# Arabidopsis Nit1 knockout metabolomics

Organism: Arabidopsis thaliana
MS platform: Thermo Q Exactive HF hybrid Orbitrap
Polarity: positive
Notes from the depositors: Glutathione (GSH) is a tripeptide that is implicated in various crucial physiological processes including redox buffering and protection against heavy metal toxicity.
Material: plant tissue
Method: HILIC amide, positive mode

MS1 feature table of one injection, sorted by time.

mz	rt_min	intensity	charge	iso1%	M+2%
339.0480	7.46	2.7e6	1	15	-
286.1499	7.46	2.6e6	-	-	-
349.0900	7.46	2.6e6	-	-	-
162.0220	7.46	2.1e6	-	-	-
314.1448	7.46	2.1e6	-	-	-
432.1572	7.46	2.1e6	1	17	-
397.1657	7.46	1.9e6	1	14	-
100.0758	7.47	5.4e6	-	-	-
147.0896	7.49	3.4e6	-	-	-
86.0601	7.49	1.6e6	-	-	-
188.1283	7.49	1.2e6	-	-	-
263.1715	7.49	1.1e6	-	-	-
277.1220	7.49	3.8e6	1	13	-
394.2011	7.49	3.1e6	1	16	-
199.1807	7.49	2.6e6	1	10	-
240.1267	7.51	7.9e6	-	-	-
328.1394	7.51	5.0e6	1	13	-
246.1338	7.51	3.9e6	1	12	-
115.0866	7.51	3.1e6	-	-	-
96.0808	7.51	2.5e6	-	-	-
219.1341	7.51	2.4e6	1	10	-
196.0641	7.51	2.0e6	-	-	-
284.0623	7.51	1.9e6	-	-	-
204.0869	7.51	1.3e6	-	-	-
142.0864	7.51	1.2e6	-	-	-
314.1811	7.51	1.2e6	-	-	-
245.1497	7.51	1.1e6	-	-	-
354.1043	7.51	1.1e6	-	-	-
142.0687	7.51	7.8e6	-	-	-
410.0707	7.51	3.8e6	1	17	13
497.1296	7.51	3.2e6	1	17	10
158.0813	7.51	2.9e6	1	6	-
97.0887	7.51	2.6e6	-	-	-
474.0537	7.51	2.4e6	1	15	-
339.0934	7.51	2.2e6	1	14	-
394.0968	7.51	2.0e6	1	18	-
143.0765	7.51	1.3e6	-	-	-
490.0277	7.52	8.0e6	1	19	20
280.1757	7.52	6.1e6	1	13	-
98.0601	7.52	6.1e6	-	-	-
378.1397	7.52	4.6e6	1	18	-
192.0513	7.52	2.8e6	-	-	-
176.0741	7.52	2.1e6	-	-	-
398.2288	7.52	1.8e6	-	-	-
472.2003	7.52	1.7e6	1	22	-
199.0602	7.52	1.6e6	-	-	-
406.1712	7.52	1.4e6	-	-	-
510.1821	7.52	1.4e6	-	-	-
217.1184	7.52	1.2e6	-	-	-
220.0640	7.53	3.9e6	1	9	-
391.1270	7.53	1.7e6	-	-	-
98.0602	7.54	8.9e6	1	5	-
72.0809	7.54	6.8e6	1	9	-
299.0556	7.54	3.2e6	-	-	-
399.0691	7.54	1.9e6	-	-	-
102.0551	7.54	1.3e6	-	-	-
133.1103	7.54	1.1e6	-	-	-
219.0268	7.54	8.4e6	1	6	-
249.0373	7.54	7.0e6	-	-	-
335.0742	7.54	6.7e6	-	-	-
182.0814	7.54	6.3e6	1	8	-
319.1002	7.54	5.2e6	-	-	-
512.0095	7.54	2.8e6	1	16	-
146.1652	7.54	2.7e6	-	-	-
333.1158	7.54	2.4e6	-	-	-
349.0899	7.54	2.3e6	-	-	-
383.0953	7.54	1.9e6	-	-	-
215.1503	7.54	1.5e6	-	-	-
131.1292	7.54	1.2e6	-	-	-
496.0357	7.55	1.6e6	-	-	-
64.0160	7.55	1.2e6	-	-	-
236.1316	7.56	2.7e6	1	11	-
298.0253	7.56	2.4e6	-	-	-
391.9978	7.56	1.6e6	-	-	-
362.9267	7.56	1.5e6	-	-	-
230.0377	7.56	1.4e6	-	-	-
236.0718	7.57	5.9e6	1	11	5
242.9855	7.57	2.8e6	-	-	-
228.0221	7.57	2.4e6	-	-	-
324.0104	7.57	2.4e6	-	-	-
617.9950	7.57	1.9e6	1	19	-
296.0096	7.57	1.9e6	-	-	-
294.9392	7.57	1.8e6	-	-	-
64.0160	7.57	6.1e6	-	-	-
184.0404	7.57	2.4e6	1	11	-
200.9749	7.57	1.7e6	-	-	-
550.0074	7.58	5.1e6	1	16	16
362.0705	7.58	4.9e6	1	14	-
88.0760	7.58	4.1e6	-	-	-
348.0548	7.58	1.2e6	-	-	-
187.1134	7.59	5.2e6	-	-	-
177.1561	7.59	4.0e6	-	-	-
619.0649	7.59	1.4e6	-	-	-
274.0900	7.59	1.4e6	-	-	-
468.0042	7.59	5.5e6	1	13	11
200.0178	7.59	1.7e6	-	-	-
195.0241	7.59	1.7e6	-	-	-
497.9940	7.59	1.5e6	-	-	-
258.1138	7.60	1.7e6	-	-	-
235.0193	7.60	1.1e6	-	-	-
